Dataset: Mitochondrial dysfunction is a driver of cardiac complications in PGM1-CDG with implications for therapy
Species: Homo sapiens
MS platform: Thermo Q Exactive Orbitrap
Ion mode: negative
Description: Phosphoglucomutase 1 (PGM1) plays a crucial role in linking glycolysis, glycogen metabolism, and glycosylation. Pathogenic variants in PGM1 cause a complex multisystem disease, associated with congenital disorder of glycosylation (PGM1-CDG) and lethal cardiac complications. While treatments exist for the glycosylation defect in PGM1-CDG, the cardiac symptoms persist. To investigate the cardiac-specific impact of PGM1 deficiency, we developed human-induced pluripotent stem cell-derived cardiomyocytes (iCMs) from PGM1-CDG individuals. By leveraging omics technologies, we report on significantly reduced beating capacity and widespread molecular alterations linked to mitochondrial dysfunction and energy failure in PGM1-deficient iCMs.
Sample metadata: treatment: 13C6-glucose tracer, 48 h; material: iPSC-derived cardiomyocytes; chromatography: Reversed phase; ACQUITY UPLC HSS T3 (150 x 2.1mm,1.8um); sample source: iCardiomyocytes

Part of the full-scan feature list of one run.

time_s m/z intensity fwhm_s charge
48 115.921 4.0e7 2 -
48 116.929 4.9e7 2 -
49 116.929 5.3e7 3 -
52 116.929 3.1e7 4 -
55 201.026 3.8e7 4 1
55 116.929 2.1e7 2 -
59 305.022 6.2e7 3 -
62 223.020 4.8e7 29 1
64 141.017 2.4e8 6 1
64 387.025 4.5e7 12 1
64 469.029 2.9e7 11 1
64 403.000 2.4e7 11 1
64 485.003 2.1e7 11 1
65 305.022 6.8e7 6 1
65 320.996 2.2e7 25 1
71 141.017 1.9e8 6 -
77 141.017 2.0e8 7 1
77 305.022 4.5e7 13 -
82 141.017 1.8e8 2 1
88 145.062 5.5e7 2 -
88 239.077 3.4e7 3 1
88 179.056 2.8e7 3 1
89 131.046 8.4e7 4 1
90 127.051 1.9e7 2 1
90 91.050 1.9e7 2 -
90 145.062 3.8e8 4 1
90 313.112 3.0e7 3 1
92 130.051 4.1e7 3 1
92 91.051 2.0e7 3 -
92 118.051 3.4e7 3 1
96 114.056 4.9e7 2 1
97 114.056 4.4e7 3 1
100 131.046 5.7e7 9 -
101 145.062 2.6e8 4 1
102 130.051 2.5e7 9 -
103 114.056 2.3e7 7 -
104 115.921 3.0e7 6 -
123 235.974 2.6e7 131 1
123 234.976 2.0e7 17 1
123 140.012 1.9e7 10 -
126 140.012 1.9e7 11 -
142 234.976 2.1e7 165 -
143 130.087 1.8e7 2 -
152 130.087 3.5e7 12 -
160 130.087 3.9e7 5 1
165 130.087 3.7e7 4 -
170 130.087 4.2e7 16 -
206 140.012 2.0e7 4 -
209 140.012 2.3e7 9 -
347 234.976 2.1e7 63 1
382 146.046 2.6e7 9 -
384 148.053 3.2e7 6 -
385 147.049 2.0e7 4 -
386 146.046 5.2e7 6 -
388 150.059 2.4e7 5 -
389 147.049 3.0e7 4 1
389 148.053 6.6e7 6 -
389 149.056 3.8e7 3 1
390 146.046 6.5e7 5 -
390 150.059 2.6e7 4 -
390 147.049 3.1e7 4 -
391 149.056 3.4e7 11 1
397 147.049 2.5e7 12 -
400 148.053 3.0e7 4 -
418 132.030 1.8e7 17 -
424 116.929 1.8e7 3 -
427 116.929 2.0e7 5 -
430 116.929 2.0e7 2 -
433 116.929 2.0e7 3 -
434 141.017 2.3e7 3 -
437 141.017 2.5e7 8 -
437 116.929 2.3e7 9 -
442 141.017 2.6e7 2 -
447 141.017 2.7e7 7 -
447 116.929 2.4e7 3 -
449 116.929 2.3e7 2 -
462 141.017 3.0e7 4 -
467 116.929 2.9e7 21 -
469 141.017 3.2e7 8 -
470 116.929 2.8e7 2 -
474 141.017 3.5e7 6 -
474 116.929 3.0e7 3 -
480 141.017 3.6e7 5 -
480 116.929 3.1e7 3 -
482 116.929 3.0e7 2 -
483 141.017 3.6e7 3 -
486 116.929 3.0e7 2 -
487 234.976 3.5e7 104 -
487 235.974 2.4e7 98 1
487 141.017 3.7e7 17 1
491 116.929 3.3e7 2 -
499 116.929 2.8e7 2 -
503 116.929 2.5e7 5 -
505 134.895 2.3e7 7 -
506 116.929 1.9e7 4 -
511 134.895 3.8e7 6 -
513 96.970 2.2e7 12 -
515 134.895 4.9e7 6 -
516 96.970 2.6e7 2 -
518 136.892 1.9e7 2 -
521 136.892 2.6e7 8 -
524 134.895 7.9e7 5 -
524 96.970 4.4e7 5 -
526 96.970 9.0e7 4 -
527 134.895 9.1e7 5 -
528 96.970 1.0e8 2 -
530 136.892 2.8e7 2 -
530 176.936 2.6e7 2 -
530 134.895 9.2e7 3 -
530 78.959 1.9e7 5 -
531 132.946 4.0e7 2 -
531 96.970 1.6e8 2 1
532 194.946 5.9e7 9 1
532 176.936 2.8e7 4 1
532 292.923 2.6e7 8 1
532 78.959 2.1e7 6 -
533 96.970 1.6e8 2 -
534 96.970 1.4e8 2 -
534 134.895 1.1e8 4 -
534 132.946 4.8e7 2 -
534 136.892 3.9e7 3 -
534 132.946 5.5e7 8 -
534 134.943 1.9e7 10 -
535 96.970 1.1e8 2 -
535 70.946 1.8e7 3 -
537 96.970 1.2e8 7 -
537 72.943 2.1e7 3 -
538 70.946 2.1e7 4 -
539 72.943 2.1e7 2 -
541 128.035 5.4e7 2 -
541 92.035 4.7e7 2 -
541 72.943 1.9e7 3 -
542 96.970 5.1e7 2 -
542 92.035 2.7e8 2 -
542 89.025 4.6e7 2 -
543 92.035 4.5e8 2 -
543 91.031 2.7e7 2 -
543 128.011 1.8e7 5 -
543 134.895 9.4e7 5 -
543 89.025 6.3e7 2 -
543 136.892 3.0e7 3 -
543 197.808 2.0e7 5 1
544 128.035 1.3e8 3 -
545 92.034 8.0e8 2 1
545 92.035 7.9e8 2 1
545 134.895 7.1e7 7 -
545 91.031 3.7e7 6 1
546 92.034 7.8e8 4 1
546 128.035 2.4e8 7 -
546 96.970 3.4e7 3 -
546 185.076 2.6e7 10 -
547 92.035 7.8e8 3 1
548 89.025 8.3e7 9 1
550 91.031 3.1e7 2 1
551 92.035 6.8e8 6 1
551 91.031 3.0e7 5 1
551 129.039 3.0e7 3 -
552 89.025 6.2e7 2 1
553 128.035 5.9e8 6 1
554 96.970 5.3e7 6 -
555 92.035 3.8e8 6 -
555 89.025 3.8e7 4 -
557 128.035 5.9e8 3 1
557 96.970 6.2e7 3 -
558 128.035 5.5e8 3 1
559 89.025 2.2e7 3 -
559 128.035 4.6e8 2 -
559 116.929 2.8e7 4 -
561 96.970 6.8e7 2 -
562 141.017 2.2e7 7 -
564 96.970 6.9e7 4 -
564 116.929 3.9e7 6 -
565 96.970 6.7e7 2 -
566 116.929 3.9e7 3 -
568 96.970 6.5e7 7 -
568 116.929 3.9e7 3 -
571 116.929 3.7e7 10 -
574 92.035 6.0e7 11 -
575 116.929 3.6e7 2 -
575 115.921 1.9e7 9 -
579 116.929 3.5e7 2 -
582 96.970 4.5e7 3 -
582 103.040 1.9e7 6 -
582 306.076 1.2e8 18 1
582 308.083 7.3e7 18 -
582 309.086 3.4e7 18 -
582 310.089 3.3e7 18 -
586 103.040 2.0e7 3 -
587 92.035 3.6e7 13 -
588 96.970 4.5e7 8 -
591 116.929 4.2e7 3 -
591 87.009 2.4e7 4 -
591 103.040 2.4e7 6 -
593 96.970 4.4e7 6 -
593 87.009 2.5e7 3 -
593 103.040 2.2e7 10 -
593 116.929 4.1e7 6 -
593 141.017 3.4e7 31 -
593 103.040 2.0e7 2 -
595 115.921 2.4e7 3 -
596 87.009 2.5e7 3 -
597 116.929 3.6e7 3 -
600 96.970 2.8e7 3 -
604 96.970 2.5e7 3 -
607 115.921 2.3e7 3 -
609 116.929 2.5e7 3 -
609 115.921 2.7e7 13 -
614 141.017 2.5e7 3 -
616 103.040 1.9e7 2 -
617 90.019 3.4e7 5 -
618 90.019 4.8e7 4 -
618 103.040 2.1e7 3 -
620 116.929 3.4e7 2 -
620 96.970 2.7e7 4 -
621 115.921 2.6e7 2 -
621 87.009 2.6e7 2 -
622 90.019 5.9e7 5 -
622 115.921 3.0e7 5 -
622 96.970 2.7e7 32 -
622 141.017 2.9e7 3 -
625 141.017 2.8e7 3 -
625 90.019 5.9e7 9 -
625 87.009 2.6e7 4 -
627 115.921 3.0e7 8 -
627 141.017 2.9e7 3 -
627 103.040 2.7e7 8 -
628 87.009 3.0e7 2 -
628 115.921 2.7e7 2 -
628 103.040 2.5e7 2 -
632 116.929 3.8e7 13 -
632 87.009 3.7e7 5 -
632 115.921 2.9e7 5 1
633 141.017 3.6e7 10 -
635 87.009 4.1e7 3 -
636 116.929 3.8e7 8 -
637 103.040 2.7e7 9 -
639 87.009 4.5e7 3 -
639 115.921 2.9e7 3 -
642 87.009 4.5e7 2 -
642 141.017 3.7e7 14 1
642 115.921 3.2e7 9 -
643 87.009 5.1e7 6 -
643 103.040 2.7e7 8 1
647 115.921 2.7e7 3 -
651 87.009 5.4e7 2 -
652 87.009 5.3e7 5 -
654 141.017 3.5e7 5 -
654 103.040 2.3e7 4 -
657 103.040 2.2e7 3 -
657 115.921 3.1e7 6 -
658 141.017 3.4e7 13 -
658 116.929 3.3e7 9 -
659 115.921 2.9e7 6 -
661 87.009 5.9e7 14 -
661 115.921 2.9e7 2 -
665 103.040 2.0e7 3 -
666 87.009 5.7e7 3 -
666 116.929 2.7e7 4 -
670 87.009 6.4e7 9 -
670 103.040 2.1e7 7 -
671 141.017 3.2e7 3 -
674 141.017 3.3e7 3 -
674 115.921 3.0e7 2 -
674 103.040 2.0e7 5 -
676 103.040 1.9e7 3 -
677 87.009 5.1e7 3 -
678 103.040 1.9e7 5 -
681 87.009 5.2e7 6 -
681 115.921 3.0e7 9 -
682 141.017 3.1e7 2 -
683 115.921 3.1e7 2 -
684 141.017 3.3e7 10 -
685 103.040 1.9e7 13 -
686 87.009 4.1e7 3 -
687 87.009 4.0e7 6 -
690 87.009 3.8e7 2 -
690 115.921 2.7e7 2 -
693 141.017 3.1e7 4 -
694 116.929 2.8e7 5 -
695 141.017 3.1e7 3 -
695 87.009 3.7e7 2 -
698 115.921 3.1e7 2 -
698 116.929 2.6e7 3 -
699 141.017 3.2e7 11 -
702 115.921 2.9e7 2 -
703 87.045 2.0e7 9 -
705 115.921 3.5e7 4 -
705 116.929 2.9e7 14 -
706 101.024 1.8e7 3 -
706 115.921 2.9e7 2 -
708 87.045 2.5e7 5 -
710 115.921 3.2e7 3 -
711 115.921 2.7e7 2 -
712 87.045 2.9e7 5 -
712 116.929 2.4e7 2 -
713 87.009 2.3e7 3 -
715 116.929 2.3e7 6 -
715 87.009 2.3e7 22 -
715 87.045 3.5e7 6 -
716 101.024 2.7e7 4 -
718 115.921 2.6e7 3 -
719 116.929 2.1e7 4 -
720 141.017 2.9e7 19 -
720 116.929 2.3e7 8 -
722 218.103 5.3e7 16 1
722 101.024 3.3e7 12 -
723 87.045 4.3e7 9 -
727 116.929 2.3e7 3 -
728 101.024 2.4e7 3 -
730 116.929 2.3e7 8 -
731 87.045 6.0e7 9 -
731 115.921 3.3e7 10 -
733 87.045 5.9e7 2 -
733 115.921 3.1e7 3 -
733 101.024 2.4e7 3 -
735 87.045 6.4e7 3 -
736 141.017 2.7e7 3 -
736 116.929 2.5e7 2 -
737 87.045 7.1e7 3 -
738 115.921 3.7e7 4 -
738 116.929 2.6e7 3 -
740 115.921 3.1e7 2 -
740 116.929 2.2e7 3 -
741 87.045 9.2e7 7 -
742 87.045 8.0e7 2 -
744 101.024 3.7e7 2 1
745 101.024 3.7e7 13 1
745 115.921 3.3e7 8 -
747 87.045 1.1e8 5 -
748 141.017 2.3e7 3 -
749 87.045 1.0e8 11 -
749 101.024 3.2e7 3 -
749 115.921 2.8e7 2 -
750 101.024 3.5e7 3 -
750 116.929 2.1e7 12 -
751 141.017 2.5e7 4 -
755 115.921 2.9e7 6 -
759 87.045 7.9e7 2 -
761 87.045 9.3e7 3 -
761 141.017 2.7e7 13 -
762 115.921 2.9e7 2 -
763 87.045 9.4e7 2 -
764 115.921 2.9e7 9 -
764 101.024 2.0e7 9 -
767 87.045 1.1e8 3 -
770 115.921 2.6e7 2 -
770 141.017 2.5e7 3 -
770 87.045 1.3e8 3 -
771 115.921 3.2e7 5 -
771 116.929 2.2e7 7 -
772 87.045 1.4e8 4 -
775 115.921 2.9e7 2 -
776 87.045 1.3e8 2 -
777 87.045 1.4e8 5 -
777 141.017 2.4e7 3 -
778 87.045 1.5e8 2 -
779 87.045 1.5e8 2 -
779 116.929 2.0e7 9 -
780 87.045 1.5e8 2 -
781 141.017 2.5e7 2 -
781 87.045 1.5e8 3 -
784 87.045 1.5e8 2 1
784 115.921 2.7e7 4 -
785 87.045 1.6e8 3 1
786 87.045 1.5e8 2 -
787 87.045 1.4e8 2 -
788 87.045 1.5e8 2 -
788 115.921 2.7e7 3 -
789 87.045 1.5e8 3 -
789 141.017 2.5e7 5 -
791 115.921 2.5e7 3 -
791 87.045 1.4e8 12 -
793 115.921 2.7e7 6 -
793 141.017 2.6e7 11 -
793 116.929 1.9e7 14 -
796 115.921 2.4e7 3 -
799 141.017 2.5e7 6 -
802 141.017 2.4e7 4 -
802 115.921 2.4e7 3 -
804 87.045 9.2e7 5 -
805 117.019 2.5e7 9 -
806 115.921 2.2e7 3 -
807 87.045 8.8e7 12 -
810 115.921 2.1e7 3 -
815 133.014 3.2e7 8 -
816 141.017 2.4e7 8 -
816 116.929 1.9e7 17 -
817 115.921 2.2e7 5 -
818 87.045 6.4e7 7 -
822 147.030 3.1e7 5 -
822 115.040 2.3e7 2 -
824 133.014 1.1e8 2 -
824 87.045 5.5e7 2 -
824 115.040 2.7e7 2 -
824 115.921 2.4e7 2 -
824 141.017 2.3e7 4 -
824 134.018 2.2e7 2 1
825 133.014 1.2e8 3 -
825 135.021 2.7e7 5 1
826 87.045 5.6e7 3 -
